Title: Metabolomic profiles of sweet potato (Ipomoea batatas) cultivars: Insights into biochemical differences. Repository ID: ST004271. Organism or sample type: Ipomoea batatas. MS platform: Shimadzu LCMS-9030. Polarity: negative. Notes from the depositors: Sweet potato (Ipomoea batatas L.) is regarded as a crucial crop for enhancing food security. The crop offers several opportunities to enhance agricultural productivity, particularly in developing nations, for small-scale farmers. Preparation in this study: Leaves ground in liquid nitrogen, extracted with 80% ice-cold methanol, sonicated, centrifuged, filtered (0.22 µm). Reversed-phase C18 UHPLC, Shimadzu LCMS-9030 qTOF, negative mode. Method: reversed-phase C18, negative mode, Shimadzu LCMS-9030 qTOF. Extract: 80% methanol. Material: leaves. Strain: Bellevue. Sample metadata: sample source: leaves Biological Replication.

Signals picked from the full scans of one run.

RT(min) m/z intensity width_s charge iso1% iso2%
3.73 642.1562 1.4e3 5 - - -
3.73 662.1222 2.1e3 5 - - -
3.73 627.9247 1.0e3 3 - - -
3.73 300.0279 1.0e3 3 - - -
3.74 542.1365 2.8e3 4 2 52 -
3.74 625.5828 2.4e3 2 - - -
3.74 625.8923 1.4e3 3 - - -
3.74 482.1215 1.1e3 2 - - -
3.74 433.1147 3.4e3 4 - - -
3.74 563.6444 3.3e3 5 - - -
3.74 613.1579 2.3e3 7 1 40 -
3.74 471.1518 1.9e3 3 - - -
3.74 627.2755 1.9e3 5 - - -
3.74 939.2417 1.5e3 3 1 60 -
3.74 625.7424 1.9e3 1 - - -
3.74 547.6308 1.5e3 5 1 38 -
3.74 526.1241 1.4e3 5 2 60 -
3.74 477.1054 1.4e3 3 - - -
3.74 597.0809 1.2e3 4 - - -
3.75 573.0569 2.6e3 4 1 29 -
3.75 679.1866 2.2e3 3 - - -
3.75 666.1777 1.3e3 3 - - -
3.75 626.4725 1.3e3 1 - - -
3.75 817.2158 1.2e3 2 - - -
3.75 822.1941 1.2e3 8 - - -
3.75 629.0578 1.1e3 6 - - -
3.75 437.2037 1.1e3 4 - - -
3.75 564.1411 2.0e3 4 - - -
3.75 787.1756 1.8e3 3 1 39 -
3.75 429.1416 1.2e3 3 - - -
3.75 543.1280 9.8e2 2 - - -
3.76 498.1202 2.9e3 2 1 24 -
3.76 515.2832 2.6e3 1 - - -
3.76 555.1413 2.1e3 2 2 59 -
3.76 707.1632 1.0e3 2 - - -
3.76 427.1826 4.0e3 4 - - -
3.76 625.2944 3.2e3 1 - - -
3.76 821.1952 2.4e3 8 - - -
3.76 819.2182 2.2e3 2 - - -
3.76 963.2795 1.3e3 1 - - -
3.76 853.2221 1.1e3 3 - - -
3.76 515.6789 1.0e3 1 - - -
3.76 539.6321 9.9e2 1 - - -
3.76 763.2111 3.6e3 3 1 37 -
3.76 461.1677 3.2e3 3 1 26 -
3.76 570.1491 1.7e3 3 - - -
3.76 554.1356 1.3e3 2 2 62 -
3.77 883.2325 2.8e3 5 1 53 -
3.77 857.2198 2.2e3 3 1 43 -
3.77 516.8412 2.8e3 11 - - -
3.77 570.6499 1.4e3 3 - - -
3.77 515.3669 1.1e3 2 - - -
3.78 516.9301 1.4e3 7 - - -
3.78 517.0186 1.8e3 12 - - -
3.78 357.1201 1.3e3 4 - - -
3.78 517.3731 1.2e3 2 - - -
3.79 515.3568 4.1e3 2 - - -
3.79 517.2674 2.3e3 12 - - -
3.79 257.0565 1.9e3 6 - - -
3.79 517.5953 1.9e3 11 - - -
3.80 516.7444 3.0e3 11 - - -
3.80 514.9548 2.0e3 3 - - -
3.80 515.7836 3.1e3 4 - - -
3.80 515.9400 3.8e3 3 - - -
3.80 335.0778 1.7e3 5 - - -
3.80 517.3202 1.1e3 2 - - -
3.81 516.9561 2.3e3 2 - - -
3.81 517.7030 1.7e3 11 - - -
3.81 517.7849 1.2e3 12 - - -
3.81 516.3436 2.3e3 10 - - -
3.81 516.0273 2.0e3 2 - - -
3.81 517.0916 1.9e3 12 - - -
3.81 517.2969 1.5e3 12 - - -
3.82 516.8744 1.6e3 12 - - -
3.82 514.9333 1.4e3 2 - - -
3.82 451.0888 2.2e3 5 - - -
3.82 517.7596 1.4e3 11 - - -
3.83 983.2887 4.0e3 5 1 58 28
3.83 614.0969 2.3e3 11 - - -
3.83 135.0447 1.8e3 9 - - -
3.83 821.1080 9.6e2 4 - - -
3.83 516.5294 2.5e3 11 - - -
3.83 518.6466 1.2e3 10 - - -
3.83 649.1579 1.1e3 1 - - -
3.84 629.0496 2.4e3 9 - - -
3.84 516.6921 3.0e3 12 - - -
3.84 395.1501 9.7e2 4 - - -
3.84 514.9673 1.4e3 3 - - -
3.84 382.9926 1.2e3 3 - - -
3.84 805.2002 1.1e3 4 - - -
3.85 301.0355 3.4e3 5 - - -
3.85 516.9038 1.3e3 12 - - -
3.85 887.2077 1.3e3 2 1 51 -
3.85 819.2171 1.0e3 5 - - -
3.85 993.2331 2.3e3 6 1 49 -
3.85 433.2089 2.2e3 6 1 30 -
3.85 371.0778 1.6e3 4 - - -
3.85 518.6119 1.3e3 11 - - -
3.85 516.4453 1.2e3 10 - - -
3.86 979.2191 3.7e3 4 1 55 23
